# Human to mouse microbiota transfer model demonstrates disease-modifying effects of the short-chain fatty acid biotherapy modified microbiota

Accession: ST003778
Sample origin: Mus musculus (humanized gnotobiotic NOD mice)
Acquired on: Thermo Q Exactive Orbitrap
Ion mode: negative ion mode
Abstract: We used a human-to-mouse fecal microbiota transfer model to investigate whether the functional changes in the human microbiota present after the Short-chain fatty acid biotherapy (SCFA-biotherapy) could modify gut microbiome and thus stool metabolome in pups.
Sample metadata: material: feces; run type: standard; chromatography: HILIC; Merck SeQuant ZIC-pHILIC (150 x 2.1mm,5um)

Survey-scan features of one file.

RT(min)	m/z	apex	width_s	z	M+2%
10.06	311.8917	1.5e5	73	-	-
10.06	290.0293	6.1e4	201	-	-
10.06	341.8691	5.2e4	43	-	-
10.06	194.0459	3.7e4	13	-	-
10.06	531.8093	3.5e4	48	-	-
10.06	632.7936	3.3e4	48	-	-
10.08	375.8682	9.6e4	83	-	-
10.08	373.8844	5.8e4	61	-	-
10.08	314.9000	4.8e4	41	-	-
10.08	386.8691	4.1e4	47	-	-
10.08	567.8000	3.1e4	46	-	-
10.09	470.8368	6.0e4	76	-	-
10.09	353.8884	4.1e4	27	-	-
10.09	629.7849	3.5e4	48	-	-
10.09	685.7761	3.1e4	72	-	-
10.11	135.0121	1.6e5	13	-	-
10.11	450.8428	1.2e5	80	-	-
10.11	238.9130	1.0e5	79	-	-
10.11	523.8177	5.5e4	80	-	-
10.11	361.8674	5.2e4	69	-	-
10.11	368.3836	3.9e4	57	-	-
10.13	665.7769	4.5e4	32	-	-
10.13	175.0613	3.1e4	21	-	-
10.13	673.7644	3.1e4	41	-	-
10.14	553.7990	4.2e4	43	-	-
10.14	1030.6396	3.5e4	50	-	-
10.17	520.8145	4.2e4	16	-	-
10.19	188.9862	1.5e5	18	-	-
10.19	818.7098	5.4e4	69	-	-
10.21	1014.6695	5.2e4	81	-	-
10.21	439.8520	3.2e4	48	-	-
10.21	110.0359	3.0e4	18	-	-
10.22	226.0832	1.4e5	15	-	-
10.22	924.6745	5.2e4	83	-	-
10.24	123.0199	9.9e4	13	-	-
10.24	288.8860	6.9e4	82	-	-
10.25	225.0128	1.3e5	14	-	-
10.25	305.0502	5.2e4	11	-	-
10.25	480.9047	5.2e4	12	-	-
10.25	163.0124	4.0e4	13	-	-
10.25	139.0149	3.5e4	14	-	-
10.25	420.8774	3.4e4	15	-	-
10.25	682.7680	3.4e4	11	-	-
10.27	142.0277	5.5e4	14	-	-
10.27	268.9767	5.0e4	12	-	-
10.27	102.0276	3.9e4	33	-	-
10.27	160.9967	3.9e4	11	-	-
10.27	308.9694	3.5e4	15	-	-
10.29	181.0230	1.3e5	14	-	-
10.29	320.9024	4.8e4	12	-	-
10.29	858.7006	3.5e4	25	-	-
10.30	226.0080	1.1e5	17	-	-
10.30	203.0050	9.4e4	14	-	-
10.30	802.7415	5.9e4	37	-	-
10.30	414.9330	4.8e4	15	-	-
10.30	348.8870	4.5e4	8	-	-
10.30	374.9407	4.4e4	13	-	-
10.33	141.0192	5.3e4	16	-	-
10.35	258.9091	9.3e4	80	-	-
10.35	908.7057	6.0e4	69	-	-
10.38	613.7982	3.8e4	79	-	-
10.38	414.8494	3.7e4	58	-	-
10.40	100.9955	5.6e4	10	-	-
10.40	100.9733	4.5e4	11	-	-
10.41	425.8432	5.5e4	66	-	-
10.41	511.8104	4.0e4	66	-	-
10.45	128.0483	7.1e4	10	-	-
10.45	128.0175	7.0e4	9	-	-
10.45	117.0363	6.0e4	12	-	-
10.45	556.8049	4.9e4	25	-	-
10.45	629.7815	3.9e4	12	-	-
10.45	758.7533	3.6e4	26	-	-
10.45	442.3755	3.1e4	11	-	-
10.46	378.3981	5.6e4	10	-	-
10.46	431.3807	4.7e4	13	-	-
10.48	381.4065	1.2e5	10	-	-
10.48	325.4163	4.1e4	11	-	-
10.48	484.3625	4.1e4	12	-	-
10.48	529.9102	3.9e4	11	-	-
10.49	401.9380	1.3e5	14	-	-
10.49	434.3885	8.7e4	12	-	-
10.49	573.8735	5.5e4	14	-	-
10.49	401.4030	5.3e4	9	-	-
10.49	279.0599	3.9e4	9	-	-
10.51	212.0175	2.1e5	11	-	-
10.51	213.0123	7.2e4	10	-	-
10.51	398.3948	5.7e4	12	-	-
10.51	130.0873	5.5e4	19	-	-
10.51	152.0023	4.5e4	12	-	-
10.51	345.4128	4.0e4	10	-	-
10.52	361.9455	2.1e5	12	1	-
10.52	295.9739	1.6e5	12	-	-
10.52	339.9638	4.7e4	11	-	-
10.52	168.0278	4.5e4	10	-	-
10.52	129.0324	4.3e4	14	-	-
10.52	551.8917	4.2e4	12	-	-
10.52	461.8930	4.0e4	14	-	-
10.52	328.4247	3.8e4	11	-	-
10.52	320.9025	3.2e4	7	-	-
10.54	467.9095	1.4e5	13	-	-
10.54	128.0252	1.2e5	11	-	-
10.54	507.9004	5.2e4	14	-	-
10.56	237.0913	2.1e5	16	-	-
10.56	478.8334	4.4e4	86	-	-
10.56	679.8370	3.1e4	14	-	-
10.56	492.8323	3.0e4	18	-	-
10.57	128.0511	8.9e4	13	-	-
10.57	128.0276	8.7e4	13	-	-
10.57	100.9957	3.9e4	32	-	-
10.57	395.9207	3.2e4	14	-	-
10.59	646.7728	4.5e4	15	-	-
10.62	930.6884	1.2e5	78	-	-
10.62	559.8133	5.4e4	14	-	-
10.62	712.7446	5.1e4	13	-	-
10.62	654.7865	4.7e4	5	-	-
10.62	696.7769	3.9e4	15	-	-
10.64	106.0409	7.5e4	5	-	-
10.64	467.8301	4.7e4	8	-	-
10.65	314.1245	1.0e5	34	-	-
10.65	590.8138	8.5e4	41	-	-
10.65	652.7853	8.1e4	65	-	-
10.65	568.8324	6.1e4	17	-	-
10.65	100.9751	4.7e4	22	-	-
10.65	690.7611	4.5e4	11	-	-
10.65	584.7962	4.0e4	51	-	-
10.65	668.7678	3.8e4	53	-	-
10.65	526.8333	3.7e4	14	-	-
10.65	1036.6483	3.3e4	81	-	-
10.65	629.7874	3.2e4	15	-	-
10.65	630.8361	3.0e4	29	-	-
10.67	718.7601	1.2e5	84	-	-
10.67	540.8098	8.9e4	48	-	-
10.67	674.7962	4.7e4	14	-	-
10.70	252.1240	4.4e4	38	-	-
10.70	473.8583	3.0e4	16	-	-
10.73	200.0525	3.0e4	10	-	-
10.76	458.9097	3.9e4	15	-	-
10.76	137.9866	3.1e4	40	-	-
10.78	209.0454	5.3e4	20	-	-
10.80	250.0366	9.4e4	311	-	-
10.80	99.0450	6.0e4	13	-	-
10.80	376.9449	4.1e4	17	-	-
10.81	714.4762	1.0e5	11	-	-
10.81	224.9992	4.5e4	16	-	-
10.81	414.0366	4.1e4	15	-	-
10.81	374.1065	3.5e4	16	-	-
10.83	286.0912	9.0e4	12	-	-
10.83	223.0459	6.7e4	12	-	-
10.83	224.0905	4.8e4	14	-	-
10.83	582.0014	4.7e4	15	-	-
10.83	352.9451	4.4e4	18	-	-
10.83	520.0005	3.3e4	18	-	-
10.84	187.0223	1.7e5	16	-	-
10.84	288.9919	8.7e4	14	-	-
10.84	498.0189	6.1e4	16	-	-
10.84	183.0273	5.5e4	14	-	-
10.84	476.0372	4.9e4	14	-	-
10.84	204.9705	4.6e4	15	-	-
10.84	310.9738	3.8e4	14	-	-
10.84	328.9845	3.8e4	13	-	-
10.84	709.9456	3.6e4	17	-	-
10.84	625.9642	3.5e4	14	-	-
10.84	434.9478	3.3e4	14	-	-
10.86	143.0350	1.7e5	15	-	-
10.86	741.4972	1.5e5	17	-	-
10.86	146.0821	1.4e5	14	-	-
10.86	205.0094	1.1e5	12	-	-
10.86	142.9961	7.9e4	13	-	-
10.86	99.0061	7.3e4	14	-	-
10.86	394.9557	6.7e4	15	-	-
10.86	106.0409	6.2e4	10	-	-
10.86	292.1413	6.0e4	11	-	-
10.86	158.1185	5.9e4	11	-	-
10.86	560.0205	5.7e4	15	-	-
10.86	710.0089	5.5e4	15	-	-
10.86	392.0546	3.5e4	14	-	-
10.86	687.9645	3.2e4	21	-	-
10.86	731.9905	3.0e4	15	-	-
10.87	713.4734	2.2e5	13	-	-
10.87	220.1190	1.5e5	14	-	-
10.87	715.4717	1.1e5	12	1	-
10.87	246.1346	8.6e4	11	-	-
10.87	312.9523	8.3e4	17	-	-
10.87	308.0727	7.7e4	15	-	-
10.87	454.0555	7.0e4	16	-	-
10.87	135.0310	6.9e4	16	-	-
10.87	330.1167	6.7e4	13	-	-
10.87	246.9811	6.1e4	15	-	-
10.87	603.9825	5.3e4	18	-	-
10.87	793.9265	3.6e4	14	-	-
10.87	370.0727	3.3e4	15	-	-
10.89	172.9578	2.0e5	38	-	-
10.89	268.0769	4.3e4	11	-	-
10.89	154.9474	3.9e4	37	-	-
10.89	308.1348	3.7e4	14	-	-
10.89	688.0260	3.3e4	11	-	-
10.91	418.9169	5.1e4	17	-	-
10.91	604.0443	3.1e4	14	-	-
10.92	742.4986	3.4e4	21	-	-
10.92	837.9561	3.1e4	18	-	-
10.97	159.0299	7.9e4	42	-	-
11.03	178.0439	3.1e4	43	-	-
11.07	255.9009	3.2e4	46	-	-
11.10	165.0405	3.2e4	34	-	-
11.11	807.1328	3.3e4	19	-	-
11.11	545.8150	3.3e4	29	-	-
11.13	381.8697	3.1e4	28	-	-
11.15	587.8016	4.7e4	25	-	-
11.15	629.7849	4.3e4	12	-	-
11.15	87.1300	3.8e4	11	-	-
11.16	213.0171	1.1e5	35	-	-
11.18	391.5711	1.9e5	15	2	-
11.18	215.0142	4.8e4	35	-	-
11.18	235.0333	3.9e4	15	-	-
11.18	219.9743	3.3e4	21	-	-
11.19	507.9411	3.6e4	17	-	-
11.19	255.0883	3.6e4	20	-	-
11.19	573.9126	3.1e4	15	-	-
11.21	806.1312	9.6e4	15	-	-
11.21	190.0484	8.8e4	15	-	-
11.21	234.0383	8.6e4	15	-	-
11.21	100.9784	5.2e4	14	-	-
11.21	442.8617	3.6e4	23	-	-
11.23	365.3751	3.2e4	29	-	-
11.23	481.8429	3.0e4	37	-	-
11.24	620.7823	4.9e4	19	-	-
11.26	100.9882	9.8e4	7	-	-
11.26	315.0439	3.9e4	12	-	-
11.26	467.9486	3.3e4	14	-	-
11.26	584.7952	3.1e4	35	-	-
11.27	209.0794	1.3e5	13	-	-
11.27	410.9377	3.6e4	13	-	-
11.29	125.0971	6.1e4	12	-	-
11.31	526.8341	3.8e4	19	-	-
11.31	553.7989	3.7e4	36	-	-
11.31	430.9343	3.2e4	14	-	-
11.31	418.3579	3.1e4	16	-	-
11.32	93.5467	5.3e4	16	-	-
11.32	210.0808	4.4e4	33	-	-
11.32	421.0084	3.6e4	14	-	-
11.32	654.7875	3.3e4	37	-	-
11.34	534.8221	3.9e4	24	-	-
11.34	526.9721	3.5e4	12	-	-
11.34	821.7162	3.3e4	12	-	-
11.34	659.7635	3.0e4	12	-	-
11.35	640.7806	5.0e4	20	-	-
11.35	788.7354	3.6e4	9	-	-
11.35	567.8008	3.1e4	12	-	-
11.39	171.0662	1.8e5	14	1	-
11.39	685.7761	4.8e4	30	-	-
11.39	771.7415	4.0e4	19	-	-
11.39	738.7578	3.3e4	26	-	-
11.40	886.7232	3.7e4	38	-	-
11.40	299.8823	3.6e4	40	-	-
11.40	768.7310	3.2e4	20	-	-
11.42	629.7865	4.2e4	16	-	-
11.42	398.3612	3.9e4	17	-	-
11.42	184.0614	3.1e4	66	-	-
11.43	579.8118	6.4e4	34	-	-
11.43	576.8029	6.1e4	31	-	-
11.43	682.7680	3.4e4	37	-	-
11.45	167.9317	8.1e4	62	-	-
11.47	273.9167	4.2e4	16	-	-
11.47	100.9958	4.1e4	28	-	-
11.47	414.8476	4.1e4	26	-	-
11.48	100.9735	6.2e4	6	-	-
11.51	145.9706	1.9e5	20	-	-
11.51	313.9084	6.2e4	15	-	-
11.51	100.9974	5.7e4	13	-	-
11.51	185.9632	3.5e4	21	-	-
11.51	148.9700	3.3e4	17	-	-
11.53	379.8812	6.6e4	17	-	-
11.53	123.9887	6.5e4	18	-	-
11.55	299.0747	5.0e4	14	-	-
11.55	419.8737	4.9e4	16	-	-
11.55	435.4287	3.8e4	16	-	-
11.55	575.9526	3.4e4	17	-	-
11.56	192.0526	1.5e5	16	-	-
11.56	207.9450	8.0e4	17	-	-
11.56	298.0533	7.9e4	16	-	-
11.56	485.8484	3.8e4	16	-	-
11.56	386.0071	3.0e4	16	-	-
11.58	364.0249	6.2e4	16	-	-
11.59	652.7855	1.0e5	65	-	-
11.61	469.9891	3.8e4	15	-	-
11.63	358.9019	8.5e4	14	-	-
11.63	186.9655	8.5e4	11	-	-
11.64	209.9689	1.1e5	12	-	-
11.64	292.9302	6.4e4	14	-	-
11.64	464.8655	6.1e4	14	-	-
11.64	398.8937	5.1e4	14	-	-
11.64	125.9906	4.6e4	13	-	-
11.64	208.9738	4.3e4	13	-	-
11.64	442.8856	3.6e4	10	-	-
11.64	142.9961	3.4e4	10	-	-
11.66	101.0243	2.1e5	27	-	-
11.66	346.0811	1.2e5	11	-	-
11.66	146.9729	1.0e5	13	-	-
11.66	142.0509	6.7e4	29	-	-
11.66	144.9573	3.8e4	28	-	-
11.67	119.0349	1.6e5	24	-	-
11.67	160.0615	8.7e4	19	-	-
11.67	252.9376	7.4e4	14	-	-
11.67	182.0435	6.4e4	17	-	-
11.67	577.3273	5.8e4	11	-	-
11.69	157.0506	7.6e4	23	-	-
11.69	125.0008	4.6e4	11	-	-
11.71	802.7410	6.9e4	129	-	-
11.74	304.0441	5.3e4	17	-	-
11.74	302.0069	3.8e4	18	-	-
11.74	300.0089	3.3e4	25	-	-
11.74	113.0608	3.1e4	14	-	-
11.79	100.9785	5.9e4	32	-	-
11.79	215.0139	3.4e4	11	-	-
11.85	116.0353	3.2e4	49	-	-
11.87	167.0578	1.2e5	358	-	-
11.87	168.0501	1.1e5	295	-	-
11.87	206.0467	1.0e5	314	-	-
11.87	151.0261	3.4e4	19	-	-
11.90	100.9793	5.0e4	41	-	-
11.90	325.9040	4.8e4	76	-	-
11.90	520.8126	3.8e4	16	-	-
11.91	320.9024	4.5e4	16	-	-
11.93	524.8681	3.2e4	18	-	-
11.93	106.0409	3.1e4	18	-	-
11.95	229.9351	5.7e4	204	-	-
11.96	601.8036	4.7e4	72	-	-
11.96	1008.6508	3.1e4	31	-	-
11.98	1036.6507	6.9e4	108	-	-
11.98	825.7276	5.6e4	33	-	-
11.98	418.8584	3.5e4	14	-	-
11.98	743.7389	3.4e4	32	-	-
11.98	298.1901	3.0e4	12	-	-
11.99	402.8717	5.4e4	130	-	-
11.99	384.8746	3.5e4	17	-	-
11.99	1114.6180	3.3e4	45	-	-
12.01	149.0455	4.3e4	24	-	-
12.01	436.8440	4.2e4	34	-	-
12.01	860.6974	3.6e4	25	-	-
12.01	707.7671	3.5e4	17	-	-
12.01	621.8135	3.4e4	16	-	-
12.01	247.9185	3.2e4	11	-	-
12.01	461.8368	3.0e4	20	-	-
12.02	785.7271	3.2e4	17	-	-
12.02	713.7779	3.2e4	5	-	-
12.04	406.8704	4.9e4	39	-	-
12.04	100.9789	4.5e4	17	-	-
12.04	947.6753	3.6e4	24	-	-
12.06	303.9051	3.4e4	14	-	-
12.06	565.8254	3.2e4	41	-	-
12.07	637.7737	4.2e4	14	-	-
12.07	826.7264	3.9e4	28	-	-
12.07	626.7808	3.4e4	19	-	-
12.09	353.8889	5.4e4	23	-	-
12.09	439.8519	5.1e4	21	-	-
12.09	100.9957	4.5e4	21	-	-
12.10	100.9783	5.9e4	9	-	-
12.12	852.7089	4.4e4	29	-	-
12.12	398.8618	3.9e4	8	-	-
12.14	526.8335	7.1e4	33	-	-
12.14	774.7350	3.5e4	16	-	-
12.14	864.7172	3.5e4	38	-	-
12.14	451.8768	3.2e4	25	-	-
12.15	102.9898	8.0e4	173	-	-
12.15	765.7254	3.6e4	10	-	-
12.15	897.7015	3.5e4	31	-	-
12.17	788.7308	5.5e4	59	-	-
12.17	589.9109	4.2e4	98	-	-
12.17	557.8418	3.4e4	34	-	-
12.18	145.9786	9.2e4	203	-	-
12.18	734.7331	6.4e4	96	-	-
12.18	461.8372	4.7e4	7	-	-
12.18	537.8306	4.5e4	35	-	-
12.18	426.8397	3.4e4	18	-	-
12.20	348.8880	6.8e4	80	-	-
12.20	931.6905	4.4e4	102	-	-
12.22	946.6608	7.3e4	114	-	-
12.22	295.4055	4.5e4	87	-	-
12.22	607.8168	3.2e4	18	-	-
12.23	136.8627	1.6e5	18	-	-
12.23	726.7467	4.6e4	21	-	-
12.23	694.7593	3.5e4	11	-	-
12.25	431.8679	8.4e4	69	-	-
12.25	534.8222	6.7e4	39	-	-
12.26	718.7599	2.2e5	151	-	-
12.26	179.0630	9.5e4	15	-	-
12.26	738.7575	7.1e4	72	-	-
12.26	1030.6391	5.5e4	79	-	-
12.26	701.7521	3.4e4	25	-	-
12.26	190.9437	3.0e4	56	-	-
12.28	840.6980	1.1e5	113	-	-
12.28	838.7075	3.3e4	18	-	-
12.28	905.6918	3.0e4	19	-	-
12.29	179.0186	1.5e5	16	-	-
12.29	314.9000	8.1e4	29	-	-
12.29	134.0371	6.9e4	18	-	-
12.29	481.8427	5.8e4	56	-	-
12.29	621.8133	4.4e4	28	-	-
12.29	717.9175	3.1e4	27	-	-
12.31	223.0723	1.2e5	10	-	-
